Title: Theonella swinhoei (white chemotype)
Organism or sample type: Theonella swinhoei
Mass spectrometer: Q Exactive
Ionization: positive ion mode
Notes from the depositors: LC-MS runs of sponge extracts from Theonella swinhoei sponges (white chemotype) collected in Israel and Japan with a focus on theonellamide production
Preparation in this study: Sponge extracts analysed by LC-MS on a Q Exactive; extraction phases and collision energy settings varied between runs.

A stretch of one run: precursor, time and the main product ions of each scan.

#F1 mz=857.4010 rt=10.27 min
857.3961|100
848.3936|75
848.8898|62
849.3922|45
850.3903|42
850.8930|41
841.8885|21
849.8868|20
841.3885|19
842.3875|15

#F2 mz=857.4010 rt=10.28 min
850.3917|100
848.8837|82
857.4042|68
849.3928|54
848.3944|53
850.8942|50
851.3887|43
849.9052|42
842.8729|18
842.3831|15

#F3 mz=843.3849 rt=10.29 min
843.3790|100
834.8800|86
834.3835|70
835.3831|30
841.3955|27
835.8893|25
836.3777|12
661.3396|8
690.7311|8
359.0309|6

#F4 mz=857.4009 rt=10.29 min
850.8901|100
850.3926|67
848.8957|63
849.3951|50
849.8981|48
851.3879|47
842.3845|23
834.3845|17
841.8844|16
843.3782|15

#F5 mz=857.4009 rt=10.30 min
857.3996|100
848.8970|73
848.3891|61
849.3945|42
850.3962|29
849.8947|20
841.3844|13
834.3825|5
850.8907|5
543.2007|4

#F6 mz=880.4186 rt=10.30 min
880.4193|100
864.9085|31
864.4009|31
878.4755|30
871.4095|9
865.4113|8
735.9135|8
613.8060|7
170.9342|4
151.8184|4

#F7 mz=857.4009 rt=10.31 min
857.4000|100
848.3963|75
848.8976|74
850.3895|48
849.3958|40
850.8915|34
849.8950|29
841.3872|29
851.3933|28
841.8846|17

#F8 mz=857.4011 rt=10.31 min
857.3979|100
848.8974|91
848.3922|60
849.3912|45
850.3903|41
850.9012|34
851.3935|31
849.8942|26
841.8916|23
842.3857|19

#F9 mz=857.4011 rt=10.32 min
848.8933|100
857.4006|85
850.3898|79
849.3946|76
848.3929|67
850.8927|58
849.8929|52
851.3902|46
841.3840|39
851.8870|39

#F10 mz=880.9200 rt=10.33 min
880.9161|100
864.4099|78
865.4052|52
859.3707|34
864.9028|32
872.4009|32
871.4257|31
348.8784|20
188.0298|20
177.9860|16

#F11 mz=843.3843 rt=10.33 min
843.3801|100
834.3848|74
834.8827|57
835.3833|36
835.8802|22
836.3879|18
801.7692|11
361.3648|10
254.7119|9
124.9173|6

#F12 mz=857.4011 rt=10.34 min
848.8928|100
849.4011|80
850.8955|74
850.3961|72
841.8744|24
841.3855|24
849.8934|22
851.4017|20
705.2748|19
814.4057|18

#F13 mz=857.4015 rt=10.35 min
857.3994|100
848.8994|73
848.3971|73
849.3976|41
850.3951|36
849.8934|17
841.3875|17
552.3770|7
850.8819|6
841.8863|6

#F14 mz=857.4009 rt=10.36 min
857.3990|100
848.8911|69
850.3902|63
848.3945|62
849.3987|56
850.8931|34
841.3906|27
851.3925|27
849.9016|26
841.8924|25

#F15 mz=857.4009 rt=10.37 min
857.3998|100
848.8972|63
848.3956|55
849.3970|36
850.3987|34
850.8821|28
841.3871|23
842.3845|18
552.3755|18
849.8918|17

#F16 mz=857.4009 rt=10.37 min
848.8959|100
850.3976|89
857.4022|81
850.8881|79
849.3864|78
841.8868|64
841.3919|64
848.3920|61
851.3968|57
849.8914|25

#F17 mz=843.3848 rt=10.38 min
843.3813|100
834.8815|92
835.3784|73
834.3792|71
841.3862|43
835.8813|34
836.3689|11
749.7968|11
717.3354|11
462.8569|9

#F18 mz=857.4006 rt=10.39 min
850.8891|100
850.3969|93
849.3986|74
848.8997|71
851.3914|50
841.3890|44
842.8851|26
849.8962|25
842.3911|25
841.8936|24

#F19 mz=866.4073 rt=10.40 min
864.4764|100
832.4504|13
857.3988|11
857.9039|10
833.4551|9
858.4035|6
849.8945|4
849.4057|4
847.4434|4
848.8973|2

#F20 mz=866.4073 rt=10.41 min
858.3975|100
857.9005|88
857.4018|78
833.4473|71
848.4074|55
864.4727|54
849.3986|49
822.4261|22
821.4270|21
850.3996|21

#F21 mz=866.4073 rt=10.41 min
857.4033|100
857.9096|91
858.3977|62
849.4011|61
848.4157|23
848.8878|23
859.4053|21
841.8826|18
574.9537|16
851.3990|16

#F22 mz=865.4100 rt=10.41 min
863.4733|100
832.4501|14
831.4490|13
857.4045|9
857.8975|8
848.4091|5
833.4623|4
847.4473|4
849.4161|4
855.4026|4

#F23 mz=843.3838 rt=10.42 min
834.8790|100
834.3818|96
843.3920|65
835.3779|53
836.3829|23
835.8915|16
782.4037|15
306.6712|11

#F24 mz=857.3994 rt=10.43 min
857.3972|100
850.3908|76
848.8939|74
842.3981|65
841.3821|63
850.8956|59
849.8922|43
848.3937|39
849.3994|39
841.8907|38

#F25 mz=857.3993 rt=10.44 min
857.4002|100
848.8974|36
841.8857|35
841.3909|34
848.3905|31
849.3940|28
850.3918|28
842.3877|24
849.8984|20
850.8907|19

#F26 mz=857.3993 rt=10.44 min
850.9036|100
841.8864|87
849.8990|82
850.3919|80
849.3979|71
842.3914|60
848.8950|60
842.8899|52
851.3911|31
825.3897|27

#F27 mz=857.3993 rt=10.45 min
857.4008|100
848.8962|35
848.3917|33
841.3856|30
849.3950|24
841.8897|24
850.3963|21
850.8928|21
842.3899|14
849.8980|13

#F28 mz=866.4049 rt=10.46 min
857.4034|100
857.8978|80
858.3971|56
864.9002|41
847.4395|35
848.4108|18
848.9016|18
849.3994|17
858.8874|17
856.3976|16

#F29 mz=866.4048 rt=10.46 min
864.4833|100
857.3987|55
857.9059|33
858.4023|30
848.8969|28
735.3881|27
847.4365|22
856.8993|19
849.4035|18
858.9050|10

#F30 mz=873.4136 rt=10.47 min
792.3107|100
873.4100|97
864.4091|74
864.9091|69
793.3128|51
865.4097|46
857.3947|17
858.3984|13
865.8996|13
309.9992|7

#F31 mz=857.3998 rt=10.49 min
857.3989|100
848.8975|41
848.3996|36
841.8860|31
841.3891|30
849.3931|25
850.3862|16
850.8898|13
842.8867|11
842.3893|10

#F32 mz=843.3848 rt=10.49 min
843.3821|100
834.8889|91
835.3834|61
834.3785|57
425.2413|44
841.3897|43
572.3082|34
835.8843|22
423.4417|12
165.8603|8

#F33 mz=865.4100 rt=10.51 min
863.4721|100
857.4008|56
848.8967|40
849.3998|40
848.3984|37
735.3879|31
858.4039|31
847.4442|28
857.9052|23
856.3932|18

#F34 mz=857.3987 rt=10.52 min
857.3986|100
848.8975|46
848.3915|40
849.3907|26
841.8838|22
841.3823|17
849.8953|16
842.3954|12
850.3937|12
842.8914|7

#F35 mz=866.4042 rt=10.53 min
864.4559|100
857.4030|87
857.9064|65
858.3990|60
735.3887|59
849.3923|59
848.9000|53
848.4075|49
847.4437|19
858.8979|18

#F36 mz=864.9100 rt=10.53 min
864.9099|100
848.3981|37
857.3923|31
849.3978|25
848.8969|23
735.3894|19
857.8964|18
847.4412|17
855.9014|12
845.4600|12

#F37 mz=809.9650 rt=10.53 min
360.1912|100
361.1934|25
263.1392|12
362.1956|4
751.3325|4
635.9989|3
352.0776|3
505.1573|3
186.1119|2
187.8151|2

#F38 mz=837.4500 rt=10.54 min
835.4406|100
837.4513|42
818.4324|40
817.4308|34
819.4387|13
835.8789|8
344.1825|3
759.4176|2
820.4291|2
461.4932|2

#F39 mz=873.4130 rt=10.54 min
792.3054|100
864.9141|90
873.4115|77
864.4094|65
865.4031|41
793.3149|20
848.8939|19
871.9025|16
660.8876|14
485.0789|13

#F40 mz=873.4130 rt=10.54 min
873.4119|100
792.3075|95
864.9067|81
864.4049|62
793.3145|62
865.4066|56
857.3978|37
332.0248|20
849.8805|19
668.5633|18

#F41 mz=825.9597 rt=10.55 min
431.8386|100
468.9289|89
300.6696|81
158.1786|58

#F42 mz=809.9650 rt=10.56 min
360.1911|100
361.1949|20
263.1382|14
453.2284|3
651.1589|3
638.3506|3
648.2294|2

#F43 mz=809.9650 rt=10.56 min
360.1915|100
361.1941|21
263.1387|13
638.3521|3
459.2517|3
362.1981|2
619.0642|2
409.2474|2

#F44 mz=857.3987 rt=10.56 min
857.4014|100
848.8975|57
848.3969|50
849.4006|30
841.3860|17
849.8925|15
850.3915|15
841.8906|11
842.3890|4
850.8964|4

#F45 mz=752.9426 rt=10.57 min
360.1907|100
263.1382|24
361.1953|11
520.2700|5
468.0544|5
662.6152|5
540.9468|5
580.7681|4
278.8682|4
142.0215|4

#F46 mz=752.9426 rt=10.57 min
360.1906|100
361.1946|25
263.1384|11
373.0491|7
366.9315|6

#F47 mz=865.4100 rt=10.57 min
863.4732|100
848.3915|49
848.8970|48
857.9038|25
849.3989|24
857.4028|20
735.3902|15
847.4425|8
846.4695|8
855.8975|7

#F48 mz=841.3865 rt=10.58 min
841.3871|100
834.3808|35
425.2405|12
500.3085|6
283.2954|5
220.0558|4
131.8817|3

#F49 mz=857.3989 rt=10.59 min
857.3994|100
848.3970|54
848.8990|44
849.3964|40
849.8909|20
850.3898|18
841.3957|18
811.4212|12
842.3851|10
841.8904|9

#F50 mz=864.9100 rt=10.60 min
864.9088|100
848.3929|45
848.8962|34
857.4038|19
849.3962|18
831.4463|18
857.9053|10
845.4628|10
846.4688|9
855.8983|9

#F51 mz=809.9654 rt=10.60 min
360.1917|100
361.1956|18
263.1389|17
361.9781|4
302.0114|3
511.3966|3
277.2242|3
289.9786|3
126.0538|2

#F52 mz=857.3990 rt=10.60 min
857.4001|100
848.8972|73
848.3966|61
849.3932|29
849.9017|20
841.8904|20
850.3967|18
850.8917|18
841.3890|10
842.3906|7

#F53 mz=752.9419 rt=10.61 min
360.1916|100
263.1377|21
361.1946|21
459.2643|7
369.3955|6
486.0658|5
201.9855|5
139.1731|5

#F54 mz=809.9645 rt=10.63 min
360.1909|100
361.1958|12
263.1386|10
530.0271|5
303.2531|5
205.7753|4
254.9427|4
259.0528|4
163.8288|4

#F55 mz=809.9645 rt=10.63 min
360.1913|100
361.1958|25
263.1388|12
586.6509|7
803.7501|7
555.0822|6
502.3466|6
411.9048|5
243.9047|5
133.9191|4

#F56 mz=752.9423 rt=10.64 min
360.1912|100
361.1945|21
263.1386|10
453.2607|5

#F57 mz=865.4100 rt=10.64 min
863.4727|100
848.8992|27
849.4023|23
848.3947|22
832.4472|14
831.4566|14
857.8992|13
857.3972|12
855.4001|9
846.4656|9

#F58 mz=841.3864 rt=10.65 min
841.3864|100
834.3829|19
245.1120|12
583.3215|4
839.4193|3
834.8767|3
620.5137|2
569.3765|2
225.1445|2
171.1868|2

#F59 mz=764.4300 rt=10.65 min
764.4297|100
360.1920|23
707.3909|11
465.4956|7
144.9162|6
170.2012|5
154.8287|5

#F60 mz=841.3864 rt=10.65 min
841.3864|100
834.3733|26
245.1130|25
834.8809|22
583.3228|11
827.4272|9
653.3589|8
636.3351|3
835.3817|3
522.2655|3

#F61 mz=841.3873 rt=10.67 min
841.3865|100
834.8754|22
245.1131|18
834.3793|18
835.3843|14
583.3211|10
835.8879|5
827.4309|5
740.2060|3
381.6548|3

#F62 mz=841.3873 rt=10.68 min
841.3869|100
834.3784|25
834.8801|15
835.3845|14
245.1123|13
418.0182|2
344.3737|2
426.7902|2
187.0106|2

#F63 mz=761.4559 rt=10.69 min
360.1906|100
361.1945|27
263.1389|9
717.1765|6
135.1796|6
187.1802|6
248.9490|5
226.2450|5
140.9605|5

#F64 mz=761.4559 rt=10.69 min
360.1908|100
263.1396|14
361.1960|13
707.3887|10
445.7169|7
108.0011|5

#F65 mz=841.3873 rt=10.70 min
841.3862|100
834.3776|8
832.8940|2
492.4634|2
813.1699|2
231.1172|1
399.9326|1
132.0373|1
132.8871|1

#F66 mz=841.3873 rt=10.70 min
841.3873|100
834.8812|5
834.3815|5
245.1136|2
735.8851|2
402.4330|1
638.3435|1
390.3022|1
440.0058|1
228.0561|1

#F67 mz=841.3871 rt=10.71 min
841.3870|100
834.3742|6
834.8790|3
835.3855|2
245.1122|2
358.3634|1
635.2552|1
237.9390|1
220.1667|1
123.1290|1

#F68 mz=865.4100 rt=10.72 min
863.4710|100
820.4502|42
819.4435|27
848.4034|25
848.8994|24
857.4013|20
846.4739|19
858.4014|18
855.8983|16
856.9016|15

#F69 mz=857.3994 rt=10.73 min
848.3942|100
857.4002|97
848.8969|95
849.3934|50
849.8989|26
814.5202|19
850.3940|10
727.9777|7
587.8253|6
243.2175|5

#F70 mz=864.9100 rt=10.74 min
864.9062|100
819.4490|82
820.4566|47
845.4604|42
848.4083|31
831.4464|26
846.4647|25
849.3981|23
856.4060|13
848.9023|12

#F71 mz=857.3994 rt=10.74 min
848.8989|100
857.3987|86
849.3987|54
848.3956|44
841.3867|28
849.8927|24
814.5305|21
842.4001|10
641.7577|7
724.1254|6

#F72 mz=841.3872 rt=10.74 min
841.3878|100
834.3721|5
218.0619|1
194.2133|1
122.1621|1

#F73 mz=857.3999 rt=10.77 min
848.3960|100
857.3992|99
848.8976|93
849.3979|60
850.3870|22
849.8948|10
841.8916|8
684.8199|6
124.0205|3

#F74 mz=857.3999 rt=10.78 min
848.3939|100
857.3947|92
848.9025|67
849.3918|47
849.8955|26
814.5206|8
850.3999|7
653.5578|7
576.7878|6
552.9611|5

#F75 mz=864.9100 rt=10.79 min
864.9114|100
845.4612|71
846.4662|50
855.3940|42
855.9034|25
856.4040|23
819.4467|22
820.4636|15
796.3511|14
534.4060|12

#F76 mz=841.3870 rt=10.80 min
841.3848|100
834.3848|6
454.6741|4
187.1257|3
143.0858|3
130.0511|2

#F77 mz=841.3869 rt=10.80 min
841.3881|100
834.8517|4
556.8187|4
616.8642|4
385.8868|3
120.8880|3
144.9469|2

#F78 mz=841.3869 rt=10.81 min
841.3865|100
834.3708|8
583.8828|5
387.1485|4
262.1378|4
166.0642|3

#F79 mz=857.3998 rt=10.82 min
857.3988|100
848.3948|81
848.8944|77
849.3934|51
849.9026|20
850.3951|9
815.4498|6
850.9108|5
399.4346|5
282.1542|4

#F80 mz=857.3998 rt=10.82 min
848.8964|100
857.3979|94
849.3936|63
848.3922|61
849.8902|11
461.5461|6
854.9503|6
658.1431|5
324.8557|4
298.1008|4

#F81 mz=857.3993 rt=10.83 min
848.8950|100
848.3920|85
857.3989|83
849.3926|49
849.8933|30
850.4033|11
466.1273|7
311.7225|7
419.9452|6
559.5798|6

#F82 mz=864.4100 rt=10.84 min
845.4619|100
846.4603|57
855.4079|55
855.9024|49
847.4587|22
856.4037|19
537.9006|15
629.2507|14
619.5153|14
593.4611|13

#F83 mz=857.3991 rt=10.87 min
857.3936|100
848.8954|96
848.4041|86
849.3988|61
849.8922|46
850.4005|18
855.4117|13
850.8572|12
838.0200|12
706.8145|12

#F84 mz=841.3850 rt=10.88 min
841.3859|100
833.3870|9
673.3887|6
390.4807|6
138.1358|4

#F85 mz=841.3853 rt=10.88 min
841.3852|100
713.7938|8
218.3694|6
226.4376|6
181.3150|5
137.2198|5
136.9300|4

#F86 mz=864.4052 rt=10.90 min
845.4617|100
855.4000|28
846.4656|27
855.9002|25
848.3951|22
415.7963|12
249.1195|11
204.9249|8
125.8543|7

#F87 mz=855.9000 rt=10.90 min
855.9024|100
848.3955|50
849.3948|15
848.8911|13
385.1830|8
246.7268|6
206.8829|6
164.0529|5
165.0519|5

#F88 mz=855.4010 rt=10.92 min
855.4031|100
848.3892|25
853.4351|6
453.7817|3
197.7625|2

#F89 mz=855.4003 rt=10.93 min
855.4023|100
848.3956|22
848.8987|15
733.0849|4
411.2255|3
215.7749|3

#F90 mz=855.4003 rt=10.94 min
855.3973|100
848.8977|59
849.3942|48
848.3968|46
841.3767|14
429.1367|12
252.8225|11
302.8987|11
309.7249|10
334.7149|10

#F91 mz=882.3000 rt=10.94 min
209.0961|100
225.0908|72
880.4283|56
800.2643|41
865.4264|39
344.1815|36
793.2724|34
779.7720|32
783.7625|30
804.3287|30

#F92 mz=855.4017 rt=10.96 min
855.4022|100
853.4307|3
418.3396|2
609.4930|2
461.7733|2
444.2671|2
339.9376|2
274.9568|2
261.1531|2
137.0202|1

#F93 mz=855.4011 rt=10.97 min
855.4030|100
848.8977|7
848.3854|6
761.1368|3
517.8932|3
342.9732|3
265.2737|3
232.0411|3
297.0879|3
163.9995|3

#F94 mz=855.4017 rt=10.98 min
855.4009|100
848.3895|5
848.8840|4
400.6611|3
432.3109|3

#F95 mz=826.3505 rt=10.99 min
209.0964|100
181.1013|16
210.0989|9
226.1223|8
129.1609|4

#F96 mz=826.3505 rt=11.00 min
209.0957|100
181.1012|11
226.1219|7
814.9958|6
210.0993|6
460.8714|5
573.6673|5
428.0228|5
363.7393|5
175.0549|3

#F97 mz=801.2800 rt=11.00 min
209.0959|100
120.0809|20
226.1225|17
210.0994|17
181.1010|13
229.1544|5
368.1931|3
166.0777|3
674.2768|3
296.1285|2

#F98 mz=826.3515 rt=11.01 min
209.0959|100
181.1010|18
210.0992|17
226.1225|12
166.0776|7
212.1070|4
194.0726|4
120.0810|4
165.0698|3
667.2747|3

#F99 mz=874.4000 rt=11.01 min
874.3973|100
815.4165|32
776.3096|19
776.8120|15
816.4190|13
209.0960|12
673.2791|5
829.5395|5
872.4102|4
767.7978|4

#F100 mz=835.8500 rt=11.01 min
209.0959|100
210.0992|17
181.1010|17
226.1224|16
166.0775|6
833.4495|5
120.0810|4
227.1252|3
165.0695|3
212.1068|3

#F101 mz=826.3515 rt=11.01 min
209.0959|100
210.0993|20
181.1011|18
226.1224|13
166.0776|7
120.0810|4
165.0699|4
182.1044|4
194.0723|4
211.1027|3

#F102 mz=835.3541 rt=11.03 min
209.0959|100
210.0993|18
181.1010|15
226.1226|14
833.4451|8
166.0773|7
667.2774|4
194.0719|2

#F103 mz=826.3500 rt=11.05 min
209.0959|100
181.1010|21
210.0992|19
226.1220|12
166.0780|7
182.1049|4
120.0807|4
165.0699|3

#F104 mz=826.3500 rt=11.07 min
209.0958|100
181.1009|20
210.0992|18
226.1223|12
166.0779|7
165.0696|4
120.0804|3
667.2758|3
182.1040|3
194.0720|3

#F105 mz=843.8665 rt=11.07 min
209.0958|100
210.0991|17
181.1009|14
226.1223|14
756.3138|7
166.0775|6
667.2753|4
194.0725|3
165.0696|3
667.7757|3

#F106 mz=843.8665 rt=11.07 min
209.0958|100
756.3125|18
210.0991|18
181.1010|16
226.1223|14
756.8167|6
166.0774|5
667.2757|4
667.7770|4
165.0697|4

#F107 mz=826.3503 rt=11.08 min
209.0958|100
181.1009|18
210.0993|17
226.1225|11
166.0779|5
165.0697|4
120.0808|3

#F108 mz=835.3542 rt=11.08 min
209.0958|100
181.1008|16
210.0988|16
226.1223|11
166.0775|6
120.0806|3
165.0695|3
194.0723|3
182.1043|3
667.2751|3

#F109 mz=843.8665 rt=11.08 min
209.0958|100
756.3128|23
756.8147|17
210.0991|17
181.1008|14
226.1223|14
166.0776|5
745.8192|3
678.2641|3
667.2771|3

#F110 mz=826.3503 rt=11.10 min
209.0958|100
210.0993|22
181.1006|21
226.1215|12
166.0774|8
165.0698|3
182.1045|3
667.2728|3
194.0730|2
120.0813|2

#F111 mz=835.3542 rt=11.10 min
209.0958|100
210.0992|20
181.1010|19
226.1220|12
166.0773|6
182.1040|2
737.3215|2
227.1253|2
191.0851|2

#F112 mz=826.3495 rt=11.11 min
209.0957|100
210.0992|27
181.1010|25
226.1227|9
741.7031|6
166.0780|5
446.2985|5
551.5127|5
409.9482|4
328.9198|4

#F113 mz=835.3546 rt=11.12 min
209.0958|100
210.0996|17
181.1013|9
226.1213|7
166.0773|5
315.7826|4
696.8204|4
165.0682|4
135.1705|3
135.8415|3

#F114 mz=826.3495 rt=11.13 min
209.0959|100
181.1004|14
210.0999|12
226.1220|9
492.1731|8
492.7183|7
253.2297|5
120.0804|4
123.0063|4
137.8296|4

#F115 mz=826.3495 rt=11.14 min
209.0961|100
210.0990|14
181.1011|13
226.1216|11
381.3970|8
159.8382|5
154.9179|5

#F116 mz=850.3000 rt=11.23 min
209.0958|100
210.0990|17
181.1010|16
226.1225|10
166.0772|4
848.4739|3
776.7880|3
165.0691|3
194.0729|2
585.9024|2

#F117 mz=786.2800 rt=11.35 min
209.0960|100
210.0993|19
181.1011|18
226.1225|13
166.0776|6
194.0726|4
165.0697|3
120.0810|3
182.1044|3
227.1256|2

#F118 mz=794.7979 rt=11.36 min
209.0959|100
210.0991|17
181.1010|16
226.1224|14
166.0775|5
787.2706|3
194.0724|3
165.0696|3
182.1044|3
120.0809|2
